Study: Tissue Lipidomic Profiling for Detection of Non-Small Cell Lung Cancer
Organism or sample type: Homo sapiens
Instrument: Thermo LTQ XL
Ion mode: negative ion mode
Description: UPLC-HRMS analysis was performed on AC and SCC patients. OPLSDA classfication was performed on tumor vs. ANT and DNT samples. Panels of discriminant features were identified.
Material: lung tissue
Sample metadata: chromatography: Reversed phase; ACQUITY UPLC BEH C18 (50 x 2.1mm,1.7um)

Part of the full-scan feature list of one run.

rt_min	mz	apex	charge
0.23	134.8931	3.6e4	-
0.36	249.9632	4.8e4	-
0.38	136.9977	1.4e5	-
0.38	115.9191	1.2e5	-
0.38	459.3261	5.6e4	-
0.38	157.0503	4.5e4	-
0.38	311.2011	3.8e4	-
0.40	293.1752	4.6e5	1
0.40	158.9741	1.4e5	-
0.40	242.1754	1.3e5	-
0.40	265.1474	1.2e5	-
0.40	236.1046	7.1e4	-
0.40	367.2636	5.3e4	-
0.40	221.1537	4.8e4	-
0.40	505.3314	2.5e4	-
0.44	1188.0746	4.3e5	-
0.45	544.1166	5.6e5	-
0.45	166.0166	5.5e5	-
0.45	147.0285	5.2e5	-
0.45	242.0793	4.9e5	-
0.45	210.0068	4.4e5	-
0.45	387.1140	4.2e5	-
0.45	597.0970	4.1e5	-
0.45	633.3119	3.7e5	-
0.45	270.0615	3.6e5	-
0.45	183.0320	3.2e5	-
0.49	236.8443	5.5e5	-
0.49	172.9901	5.5e5	-
0.49	341.9031	5.4e5	-
0.49	288.7686	4.9e5	-
0.49	240.9279	4.8e5	-
0.49	212.8383	4.7e5	-
0.49	359.8741	4.7e5	-
0.49	200.0555	4.5e5	-
0.49	226.8155	4.5e5	-
0.49	288.9217	4.2e5	-
0.49	220.0817	4.2e5	-
0.49	160.9142	3.9e5	-
0.49	310.7773	3.8e5	-
0.49	375.8092	3.6e5	-
0.49	239.0765	3.3e5	-
0.49	136.0268	3.3e5	-
0.49	260.9775	3.1e5	-
0.49	365.8700	3.1e5	-
0.49	268.0698	2.9e5	-
0.53	274.9258	5.4e5	-
0.53	260.0568	5.3e5	-
0.53	359.1094	5.1e5	-
0.53	298.1138	5.1e5	-
0.53	314.8610	5.0e5	-
0.53	252.9448	4.7e5	-
0.53	330.8872	4.6e5	-
0.53	593.1930	4.0e5	-
0.53	367.8671	3.9e5	-
0.53	202.1074	3.5e5	-
0.53	317.9403	3.5e5	-
0.53	389.7862	3.4e5	-
0.53	137.0229	3.3e5	-
0.53	380.8513	3.3e5	-
0.53	304.0019	3.3e5	-
0.53	315.8923	3.2e5	-
0.53	162.9112	3.1e5	-
0.53	263.0400	3.0e5	-
0.53	375.8483	2.9e5	-
0.53	216.0304	2.8e5	-
0.53	353.9287	2.4e5	-
0.56	341.1083	5.0e5	-
0.56	244.0254	5.0e5	-
0.56	214.0323	4.8e5	-
0.56	164.9529	4.0e5	-
0.56	131.0334	4.0e5	-
0.56	371.8152	3.9e5	-
0.56	246.8731	3.9e5	-
0.56	369.1552	3.9e5	-
0.56	323.0977	3.9e5	-
0.56	248.0534	3.9e5	-
0.56	152.0339	3.9e5	-
0.56	238.0243	3.6e5	-
0.56	548.0884	3.6e5	-
0.56	227.9438	3.5e5	-
0.56	132.0109	3.3e5	-
0.56	351.9320	3.2e5	-
0.56	337.0125	2.9e5	-
0.56	434.9063	2.6e5	-
0.56	188.0483	2.5e5	-
0.58	350.9448	5.4e5	-
0.58	293.9734	5.2e5	-
0.58	251.9944	5.0e5	-
0.58	244.8760	5.0e5	-
0.58	272.1064	4.3e5	-
0.58	308.9602	4.0e5	-
0.58	360.9739	3.7e5	-
0.58	214.9694	3.5e5	-
0.58	224.8183	3.4e5	-
0.58	229.0686	3.0e5	-
0.58	364.8773	2.9e5	-
0.58	237.0607	2.7e5	-
0.58	292.0800	2.6e5	-
0.60	421.1472	5.4e5	-
0.60	366.9186	4.9e5	-
0.60	234.8471	4.9e5	-
0.60	116.0701	4.7e5	-
0.60	236.0774	4.5e5	-
0.60	309.9473	4.4e5	-
0.60	498.9296	4.4e5	-
0.60	171.0262	4.0e5	-
0.60	172.0212	4.0e5	-
0.60	313.1190	3.7e5	-
0.60	307.0836	3.6e5	-
0.60	205.0343	3.5e5	-
0.60	308.9156	3.0e5	-
0.60	155.0641	2.9e5	-
0.60	188.1103	2.5e5	-
0.60	412.9659	2.1e5	-
0.60	296.0145	1.9e5	-
0.62	488.2366	5.2e5	-
0.62	196.0216	4.7e5	-
0.62	118.9292	3.9e5	-
0.62	231.0620	3.8e5	-
0.62	284.9543	3.7e5	-
0.62	376.9479	3.2e5	-
0.62	293.0417	3.1e5	-
0.62	257.9337	2.8e5	-
0.62	356.1207	2.5e5	-
0.62	410.1814	2.4e5	-
0.62	315.0808	2.3e5	-
0.62	483.1818	2.2e5	-
0.62	281.1289	2.0e5	-
0.62	411.1754	1.7e5	-
0.63	298.9313	4.7e5	-
0.63	431.2198	4.6e5	-
0.63	137.0341	4.1e5	-
0.63	332.9214	3.9e5	-
0.63	338.8662	3.4e5	-
0.63	242.1754	3.2e5	-
0.63	226.0640	2.9e5	-
0.63	368.9759	2.9e5	-
0.63	393.2275	2.0e5	-
0.65	316.9472	4.9e5	-
0.65	692.1226	4.3e5	1
0.65	151.0386	3.5e5	-
0.65	207.0500	3.1e5	-
0.65	237.9726	3.0e5	-
0.65	212.0198	2.9e5	-
0.65	256.9022	2.7e5	-
0.67	539.0483	4.5e5	-
0.67	222.1125	4.0e5	-
0.67	541.0452	3.8e5	-
0.67	221.9986	3.7e5	-
0.67	420.2499	3.4e5	-
0.67	239.1281	3.4e5	-
0.67	267.1233	2.7e5	-
0.67	726.1029	2.5e5	-
0.67	348.2305	2.4e5	-
0.67	222.0486	2.4e5	-
0.67	260.9979	2.3e5	-
0.67	232.0454	2.2e5	-
0.67	323.2222	1.7e5	-
0.67	183.0650	1.5e5	-
0.71	241.0910	4.3e5	-
0.71	333.1347	3.9e5	-
0.71	207.9982	3.0e5	-
0.71	511.2136	2.5e5	-
0.71	297.1525	2.4e5	-
0.71	447.0618	2.2e5	-
0.71	166.5159	2.0e5	-
0.71	208.0968	2.0e5	-
0.71	450.9257	1.9e5	-
0.71	313.2379	1.9e5	-
0.74	687.2757	2.9e5	-
0.74	285.2065	1.5e5	-
0.78	425.0799	5.4e5	-
0.78	311.2221	3.6e5	-
0.78	202.0517	2.4e5	-
0.78	247.1695	2.3e5	-
0.78	643.2884	2.1e5	-
0.78	239.1644	1.8e5	-
0.78	156.9979	1.6e5	-
0.78	281.0429	1.0e5	-
0.81	512.2983	5.4e5	-
0.81	544.2662	5.3e5	-
0.81	481.2560	5.0e5	-
0.81	441.2518	3.5e5	-
0.81	520.2673	3.4e5	1
0.81	343.2272	3.3e5	-
0.81	334.1653	3.3e5	-
0.81	575.2592	2.7e5	-
0.81	271.2272	2.7e5	-
0.81	241.1800	2.6e5	-
0.81	386.2363	2.3e5	-
0.81	227.2007	2.2e5	-
0.81	460.3274	2.1e5	-
0.81	307.1505	2.1e5	-
0.81	361.1660	1.9e5	-
0.81	253.2165	1.6e5	-
0.81	611.1434	1.5e5	-
0.81	221.0113	1.4e5	-
0.81	424.2465	1.2e5	-
0.81	310.0984	1.1e5	-
0.81	226.9649	9.7e4	-
0.81	410.2363	9.3e4	-
0.83	249.1489	4.4e5	-
0.83	136.8617	3.5e5	-
0.83	496.3037	3.0e5	-
0.83	368.2565	2.2e5	-
0.83	612.3296	2.2e5	-
0.83	670.9815	1.4e5	-
0.83	160.9747	1.3e5	-
0.83	592.2645	1.2e5	-
0.83	221.1537	1.1e5	-
0.83	145.0491	1.1e5	-
0.83	429.1534	8.9e4	-
0.85	267.1960	3.9e5	-
0.85	546.2834	3.2e5	-
0.85	669.4658	3.0e5	-
0.85	632.3559	2.8e5	1
0.85	142.9971	2.2e5	-
0.85	656.3173	1.9e5	-
0.85	645.3030	1.8e5	-
0.85	258.0557	1.7e5	-
0.85	368.0764	1.5e5	-
0.85	606.3014	1.5e5	-
0.85	584.2385	1.4e5	-
0.85	582.3398	1.4e5	-
0.85	145.0127	1.2e5	-
0.85	414.3025	1.1e5	-
0.85	378.2858	1.0e5	-
0.85	585.1913	1.0e5	-
0.85	529.3041	8.8e4	-
0.85	469.3138	8.7e4	-
0.87	568.2655	5.5e5	1
0.87	297.2427	3.7e5	-
0.87	632.3174	3.5e5	-
0.87	396.2917	3.3e5	-
0.87	614.3456	2.3e5	-
0.87	580.9501	2.3e5	-
0.87	486.3430	2.0e5	-
0.87	570.2825	1.8e5	-
0.87	172.0239	1.8e5	-
0.87	626.9556	1.8e5	-
0.87	648.2912	1.3e5	-
0.87	234.1489	1.2e5	-
0.87	303.2324	1.0e5	-
0.87	365.1640	1.0e5	-
0.87	225.0983	9.8e4	-
0.87	169.0857	8.8e4	-
0.87	317.2116	8.5e4	-
0.87	495.2723	8.4e4	-
0.87	784.1483	8.0e4	-
0.87	512.3580	7.6e4	-
0.89	450.2618	5.2e5	1
0.89	608.3560	5.1e5	1
0.89	554.3017	4.4e5	-
0.89	639.2757	3.0e5	-
0.89	279.2322	2.5e5	-
0.89	405.1354	2.1e5	-
0.89	352.2618	1.9e5	-
0.89	556.2979	1.6e5	-
0.89	170.8319	1.5e5	-
0.89	622.3066	1.3e5	-
0.89	349.2047	1.3e5	-
0.89	653.3004	1.2e5	-
0.89	498.3013	1.0e5	-
0.89	130.9821	1.0e5	-
0.89	558.2356	1.0e5	-
0.89	172.8289	8.4e4	-
0.89	526.3336	5.9e4	-
0.91	528.2711	4.2e5	1
0.91	283.1697	3.1e5	-
0.91	526.3139	2.9e5	1
0.91	723.3880	2.5e5	-
0.91	439.1151	2.4e5	-
0.91	437.1181	2.2e5	-
0.91	293.2114	1.9e5	-
0.91	284.2224	1.9e5	-
0.91	347.2585	1.9e5	-
0.91	778.9418	1.8e5	-
0.91	647.3199	1.5e5	-
0.91	488.2856	1.5e5	-
0.91	441.1123	1.4e5	-
0.91	289.0324	1.1e5	-
0.94	707.3926	5.4e5	1
0.94	362.2364	5.3e5	-
0.94	551.2591	4.3e5	-
0.94	785.4084	2.9e5	1
0.94	243.1958	2.4e5	-
0.94	503.2613	1.3e5	-
0.94	203.0035	1.1e5	-
0.94	413.2540	1.0e5	-
0.94	435.3114	1.0e5	-
0.94	574.3199	9.8e4	-
0.94	287.2221	8.3e4	-
0.98	590.3459	5.5e5	1
0.98	278.0671	4.3e5	-
0.98	616.3183	3.9e5	1
0.98	269.2115	3.5e5	-
0.98	365.2688	3.4e5	-
0.98	463.3424	3.1e5	1
0.98	577.2747	2.6e5	-
0.98	144.1015	2.2e5	-
0.98	694.3344	2.0e5	-
0.98	512.3191	1.9e5	-
0.98	552.3298	1.6e5	-
0.98	479.3364	1.5e5	-
0.98	188.0916	1.5e5	-
0.98	301.2380	1.3e5	-
1.01	502.2934	5.4e5	1
1.01	470.3475	4.1e5	1
1.01	425.2572	3.0e5	-
1.01	488.3584	2.2e5	-
1.01	159.9778	1.4e5	-
1.01	623.3189	1.2e5	-
1.01	670.4699	1.1e5	-
1.01	460.2406	1.1e5	-
1.01	447.2201	9.9e4	-
1.01	123.0071	5.5e4	-
1.05	653.4046	4.3e5	1
1.05	624.2910	4.0e5	1
1.05	423.2510	3.1e5	-
1.05	616.3606	3.0e5	1
1.05	154.9971	2.5e5	-
1.05	299.2584	1.9e5	-
1.05	370.2956	1.8e5	-
1.05	409.2353	1.2e5	-
1.05	216.0120	9.5e4	-
1.05	570.3605	8.5e4	-
1.07	391.2247	5.4e5	-
1.07	535.3028	4.4e5	1
1.07	532.2973	3.5e5	-
1.07	544.3629	3.1e5	1
1.07	842.4727	1.9e5	-
1.07	556.3169	1.6e5	-
1.07	496.3637	1.3e5	-
1.07	415.2299	1.2e5	-
1.07	654.3105	1.0e5	-
1.07	441.2825	1.0e5	-
1.07	135.0832	8.9e4	-
1.07	449.3267	8.7e4	-
1.07	171.0653	5.4e4	-
1.09	520.2649	4.7e5	1
1.09	701.4260	3.7e5	1
1.09	1061.6772	3.1e5	1
1.09	635.3426	3.1e5	1
1.09	465.3576	3.0e5	1
1.09	640.3462	2.9e5	-
1.09	614.3292	2.8e5	-
1.09	483.3681	2.7e5	1
1.09	417.2401	2.5e5	-
1.09	464.2772	2.3e5	-
1.09	435.2509	2.2e5	-
1.09	627.3623	1.9e5	-
1.09	491.3734	1.6e5	-
1.09	905.5630	1.5e5	-
1.09	536.2384	1.3e5	-
1.09	307.2638	1.3e5	-
1.09	422.2672	1.2e5	-
1.09	190.0133	1.1e5	-
1.09	447.3109	9.5e4	-
1.09	161.9931	9.3e4	-
1.09	389.2690	8.4e4	-
1.09	123.9005	8.3e4	-
1.09	105.0177	7.9e4	-
1.09	283.2273	7.9e4	-
1.09	260.0251	7.4e4	-
1.09	113.0698	6.0e4	-
1.10	257.2114	2.5e5	-
1.10	342.2638	2.2e5	-
1.10	634.3324	2.2e5	-
1.10	449.2665	1.5e5	-
1.10	384.2753	9.1e4	-
1.10	552.2933	7.4e4	-
1.10	698.9097	7.2e4	-
1.10	523.3028	7.0e4	-
1.13	506.3233	4.2e5	1
1.13	931.5768	3.0e5	-
1.13	321.2426	1.9e5	-
1.13	999.6404	1.8e5	1
1.13	542.2935	1.3e5	-
1.13	518.3922	1.1e5	-
1.13	562.2536	1.1e5	-
1.13	547.2839	1.0e5	-
1.13	506.2867	9.4e4	-
1.13	157.0140	5.1e4	-
1.14	598.3345	3.8e5	-
1.14	746.9349	1.4e5	-
1.14	636.3881	1.2e5	-
1.14	491.2830	1.0e5	-
1.14	457.3528	9.1e4	-
1.14	558.3128	8.9e4	-
1.14	957.5930	8.6e4	-
1.14	619.3124	8.0e4	-
1.14	157.0497	6.7e4	-
1.18	792.9401	2.5e5	-
1.18	407.2559	2.3e5	-
1.18	1094.6512	2.2e5	1
1.18	481.3526	2.0e5	-
1.18	225.0118	9.5e4	-
1.18	241.0112	6.4e4	-
1.18	145.0127	6.3e4	-
1.22	667.3068	3.6e5	1
